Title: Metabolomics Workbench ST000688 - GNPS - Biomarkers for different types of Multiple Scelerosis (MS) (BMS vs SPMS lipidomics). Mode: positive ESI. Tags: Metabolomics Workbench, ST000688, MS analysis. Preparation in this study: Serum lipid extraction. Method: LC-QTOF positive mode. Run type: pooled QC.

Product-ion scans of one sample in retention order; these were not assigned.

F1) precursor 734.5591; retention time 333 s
146.9804 4
184.0727 48
185.0725 3
403.0190 1
488.4753 10
496.3298 3
496.3471 3
503.3407 2
506.5072 2
521.5134 2
526.8140 1
528.4752 100
550.5110 1
551.5206 5
593.4467 1
593.5197 3
627.2546 3
631.4283 9
652.4714 45
675.5063 13
711.5462 7
716.5503 8

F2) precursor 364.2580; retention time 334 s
57.0716 5
58.0663 5
71.0745 6
88.1148 7
118.9181 10
151.0946 3
162.9454 92
180.9566 32
222.0332 16
240.0333 11
250.2512 29
329.2500 13
355.2505 30
355.7517 9
364.2556 100

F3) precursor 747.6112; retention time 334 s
124.9983 1
184.0721 60
185.0777 2
301.1428 1
469.3337 5
564.4706 1
668.4298 1
688.4684 2
689.5610 17
717.5363 1
729.5925 9
747.6010 100

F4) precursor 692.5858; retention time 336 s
124.9989 2
184.0721 100
185.0747 33
186.0762 26
187.0811 4
414.2659 4
674.5579 3
690.3478 3

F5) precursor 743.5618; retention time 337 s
184.0717 8
185.0758 1
559.4885 1
560.4988 11
652.4653 1
683.4787 1
684.4894 16
711.5353 1
743.5589 100

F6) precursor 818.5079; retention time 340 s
162.9558 1
184.0724 13
185.0761 2
198.0924 1
218.1641 1
219.1748 2
370.1741 3
576.2731 1
577.2711 2
588.3428 1
602.5211 1
635.4454 4
635.4858 1
693.4429 3
730.5350 5
731.5410 38
736.5429 1
752.5251 3
758.5665 2
759.4352 15
759.4948 1
759.5226 1
760.5346 1
760.5702 2
783.5306 1
789.0236 2
806.5121 16
818.5145 100

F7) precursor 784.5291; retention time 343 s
184.0729 32
185.0757 3
186.0763 3
219.1743 100
579.4999 3
593.4547 5
601.4818 11
601.5100 4
643.4763 2
717.4397 2
725.4686 12
776.5049 2

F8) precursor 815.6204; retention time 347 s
86.0959 4
184.0720 38
185.0748 4
631.4693 2
632.4744 13
670.4879 1
744.5589 4
755.4328 2
755.4576 1
755.5443 1
756.4679 14
756.5547 10
757.5582 100
778.5370 9
779.5436 2
793.4783 7
802.5309 1
803.5288 1
815.6301 100

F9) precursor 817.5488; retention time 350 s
125.0000 2
179.1060 4
184.0726 31
185.0748 3
219.1736 21
235.1672 2
470.2229 2
519.2768 3
526.2856 3
537.2797 2
560.2495 5
576.2661 4
583.5079 2
632.3320 3
632.4542 2
672.4987 1
688.3907 5
725.5527 2
730.5397 6
744.4664 6
746.5572 2
757.5399 4
758.4623 6
759.5668 9
759.5961 1
800.4897 1
800.5116 2
817.5433 100

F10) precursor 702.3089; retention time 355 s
125.0006 2
184.0727 100
185.0750 5
684.5438 1
684.5665 1
685.5601 3

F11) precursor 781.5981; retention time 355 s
86.0971 2
124.9994 5
184.0728 100
185.0757 33
497.3442 1
779.0399 7

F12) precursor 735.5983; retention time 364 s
86.0969 1
184.0724 3
185.0751 1
186.0783 1
475.8090 1
502.4975 1
520.5096 1
522.5193 1
523.4686 1
528.5162 2
545.4559 1
546.5244 1
552.5309 10
594.5355 1
676.5259 18
676.9838 1
706.0180 2
706.5165 1
708.4569 1
733.1891 1
735.5966 100

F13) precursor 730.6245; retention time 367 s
86.0974 1
124.9996 3
184.0734 100
185.0762 21
712.5842 4
728.2458 2

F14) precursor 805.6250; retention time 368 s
124.9992 2
146.9812 4
184.0735 100
600.5090 6
621.4865 6
622.4907 38
745.4822 4
746.4847 43
782.5704 2
802.9561 2
803.9723 3
805.6188 73

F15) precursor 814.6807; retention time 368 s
86.0971 8
184.0729 51
198.0886 3
341.3049 2
478.3283 2
504.3446 1
550.3320 2
551.3369 2
572.3372 2
603.5264 2
622.4881 2
627.5375 3
628.5357 4
629.5482 75
631.5203 3
673.5205 9
743.6100 6
754.5425 1
755.5098 4
756.5538 11
801.5438 2
806.5728 29
814.6815 100

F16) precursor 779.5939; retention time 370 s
146.9805 1
184.0728 39
185.0771 3
186.0786 1
387.2902 1
595.4647 1
596.4830 5
624.5075 2
720.4614 7
720.5012 1
729.6014 3
730.5974 3
732.5386 1
733.5692 1
734.5619 3
749.5336 1
752.5620 1
754.5250 3
754.5449 2
755.5451 1
770.5580 1
779.5903 100

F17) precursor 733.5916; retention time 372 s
86.0975 2
124.9999 4
184.0733 100
185.0762 32
731.2015 4

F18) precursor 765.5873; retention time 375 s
184.0725 9
185.0754 1
579.5341 2
580.5369 16
623.5018 7
624.5065 100
625.5098 1

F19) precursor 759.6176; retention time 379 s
86.0972 4
104.1070 1
124.9995 9
184.0723 100
184.7902 2
184.9574 7
185.0743 31
496.3398 2
497.3436 3
503.3319 1
576.5069 2
757.1308 13

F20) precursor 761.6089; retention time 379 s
124.9991 3
184.0729 100
185.0759 51
186.0774 38
187.0801 5
759.1293 5

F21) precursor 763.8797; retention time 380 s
184.0723 18
185.0752 8
186.0764 10
187.0798 4
188.0815 2
575.5022 1
579.5343 22
623.5031 100

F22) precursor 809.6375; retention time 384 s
86.0974 3
124.9998 6
184.0727 100
185.0753 40
806.9833 9

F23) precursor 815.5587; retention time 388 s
86.0972 1
166.0581 1
184.0725 33
185.0749 4
186.0752 3
188.0796 1
214.0853 1
219.1785 2
478.3287 4
502.3258 4
502.3531 1
504.3453 16
526.3297 2
551.3375 1
552.3503 2
601.5232 4
625.5167 5
629.5400 1
630.5587 9
632.5317 7
674.4269 3
674.9312 5
756.4902 1
756.5007 3
812.9426 2
812.9869 3
813.4296 3
815.5618 100

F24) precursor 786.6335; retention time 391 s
86.0966 2
124.9990 5
184.0724 100
185.0750 54
186.0769 28
784.0598 9

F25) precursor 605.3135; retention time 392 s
117.0098 8
347.1749 1
403.2400 1
441.2935 1
575.3059 36
603.3792 1
605.3170 100

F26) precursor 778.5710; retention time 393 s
124.9994 1
184.0726 31
327.2896 1
524.3144 1
579.5365 9
593.5604 1
602.5266 1
637.5203 44
719.5268 1
776.0767 1
778.5765 100

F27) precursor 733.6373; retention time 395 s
86.0968 1
124.9992 3
184.0731 100
185.0760 36
186.0772 15
715.6033 4
731.2581 2

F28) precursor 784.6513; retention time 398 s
86.0974 3
124.9998 7
184.0729 100
184.9574 2
185.0732 1
496.3416 3
528.3461 1
601.5208 1
782.0626 10

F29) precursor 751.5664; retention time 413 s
119.0859 2
133.1010 3
184.0731 6
185.0745 3
203.1789 5
204.1828 3
269.2242 3
270.2293 2
292.3000 4
293.3046 4
359.2590 7
360.2620 7
361.2742 77
362.2778 100
364.2599 3
365.2656 2
387.2905 6
388.2934 10
390.2760 62
391.2804 49
392.2941 4
393.2964 4
464.3168 2
484.2850 4
485.2886 4
609.5242 2
610.5275 39
733.5333 6

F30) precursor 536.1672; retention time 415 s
73.0467 3
147.0658 9
149.0452 6
207.0322 2
221.0836 6
223.0631 3
239.0893 4
248.9872 1
265.0202 6
266.9961 2
280.1511 1
281.0504 100
297.0848 3
299.0622 23
326.9660 16
326.9911 1
341.0186 12
344.9772 4
355.0729 4
359.0318 4
415.0371 36
503.1089 31
519.1384 28
536.1671 83

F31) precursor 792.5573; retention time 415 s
184.0732 15
341.3062 1
651.5348 94
786.6002 3
792.5656 100

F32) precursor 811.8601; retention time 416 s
86.0978 3
124.9999 7
184.0727 100
185.0750 38
186.0773 2
524.3704 2
525.3741 2
808.9896 10

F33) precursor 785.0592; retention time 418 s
86.0981 1
124.9996 2
184.0736 100
185.0765 11
186.0773 1
783.0645 2

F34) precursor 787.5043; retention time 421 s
86.0974 3
124.9996 7
184.0723 100
184.7900 2
184.9564 6
185.0745 34
524.3696 2
525.3735 3
604.5369 1
785.0700 13

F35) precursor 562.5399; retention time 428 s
89.0602 4
107.0698 2
121.1037 1
133.0856 6
151.0959 1
177.1119 2
195.1225 42
236.2383 3
250.2547 2
252.2688 9
264.2697 71
270.2787 4
280.2698 1
282.2791 12
363.3125 2
377.3242 3
562.5415 100

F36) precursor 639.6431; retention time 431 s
88.1117 36
122.1051 1
255.2518 2
264.2717 7
282.2754 1
335.1768 3
510.1920 2
516.5145 5
534.5231 38
552.5380 14
566.2523 7
579.3397 9
603.5894 5
621.6029 18
622.3120 21
622.4033 13
639.6378 100

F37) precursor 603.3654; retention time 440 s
81.0822 74
95.0843 54
585.5715 100
585.5972 67

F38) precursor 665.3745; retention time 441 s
57.0725 1
159.0793 7
177.0919 3
215.1428 15
223.0506 3
241.0631 3
259.0720 4
271.1442 3
271.2077 5
279.1143 6
297.1215 3
305.0337 3
315.1355 5
335.1769 6
353.1816 3
361.0981 6
381.0644 2
437.1270 2
485.2802 4
493.1903 9
503.2891 5
511.1976 12
549.2538 20
567.2633 100
605.3162 60
623.3286 47
647.6185 2
665.3723 41

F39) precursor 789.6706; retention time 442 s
86.0972 2
124.9994 4
184.0731 100
185.0759 28
525.3754 1
787.0779 6

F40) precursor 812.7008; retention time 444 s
86.0971 1
124.9997 4
184.0730 100
185.0757 26
629.5425 1
753.5332 2
794.6632 7
810.0500 4

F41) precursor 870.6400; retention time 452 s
86.0966 1
184.0725 1
665.5887 1
687.5697 5
799.6746 1
810.5928 1
811.5617 21
812.6166 2
812.6694 1
870.6370 100

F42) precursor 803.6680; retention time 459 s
184.0724 100
185.0751 18
186.0767 10
187.0805 3
413.2624 4
622.6129 8
623.6152 14
640.6234 3
641.6275 35
662.5586 5
744.4744 3
760.5388 12

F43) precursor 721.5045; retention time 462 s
59.0626 7
184.0734 6
185.0758 1
580.5372 18
721.5093 100

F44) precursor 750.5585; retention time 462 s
88.0799 1
88.1129 11
184.0716 2
185.0760 1
361.2765 1
607.4078 2
663.4564 2
750.5585 100

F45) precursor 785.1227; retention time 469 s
124.9987 2
184.0726 100
185.0750 3
264.2658 2
580.5338 1
602.5198 2
644.5604 2
726.5098 1
767.6334 3
767.6620 5
783.0418 2

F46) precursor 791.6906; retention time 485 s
184.0728 57
185.0763 12
186.0776 4
650.6387 2
732.5023 1
789.1140 1
791.6882 100

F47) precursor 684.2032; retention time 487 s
147.0637 1
149.0449 1
207.0315 2
221.0836 6
223.0636 1
225.0416 2
262.2534 1
266.9975 2
281.0499 3
285.0105 2
299.0621 2
341.0169 20
355.0706 14
359.0277 4
371.1029 1
400.9812 3
429.0893 29
445.1175 2
452.4232 1
475.0042 2
489.0576 2
643.2849 1
648.6332 3
649.5649 1
664.4979 1
666.6340 5
667.4634 1
684.2033 100

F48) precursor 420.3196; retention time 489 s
86.0980 1
93.0715 1
104.1091 3
149.0207 3
150.0258 2
162.9459 20
171.1375 1
180.9569 6
184.0712 1
198.9667 2
222.0177 8
240.0242 2
250.2588 4
264.2673 10
265.2691 1
297.0079 6
312.9981 3
313.0080 4
325.0408 7
362.3780 1
411.3152 21
411.8207 13
420.3197 100

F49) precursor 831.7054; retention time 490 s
125.0006 1
146.9809 1
184.0729 22
185.0761 1
186.0777 1
264.2678 1
369.3927 1
522.8434 1
600.6079 2
618.6182 1
633.6357 1
640.6004 28
640.6431 1
647.5009 1
648.5140 1
650.6428 1
651.6473 5
668.6530 3
669.6592 14
764.5945 21
772.4985 1
788.5676 1
802.1122 1
813.6959 1
823.6707 9
831.6993 100

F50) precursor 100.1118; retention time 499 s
53.0410 5
55.0566 100
55.0814 1
55.9929 3
58.0346 2
58.0685 6
59.0632 2
69.0359 3
83.0865 85
100.1137 50

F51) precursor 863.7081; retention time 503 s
184.0729 1
654.6113 1
655.6313 1
680.6311 9
778.6077 2
804.6249 18
834.6796 1
835.1732 1
837.6791 2
838.6840 2
860.8982 1
863.6966 100
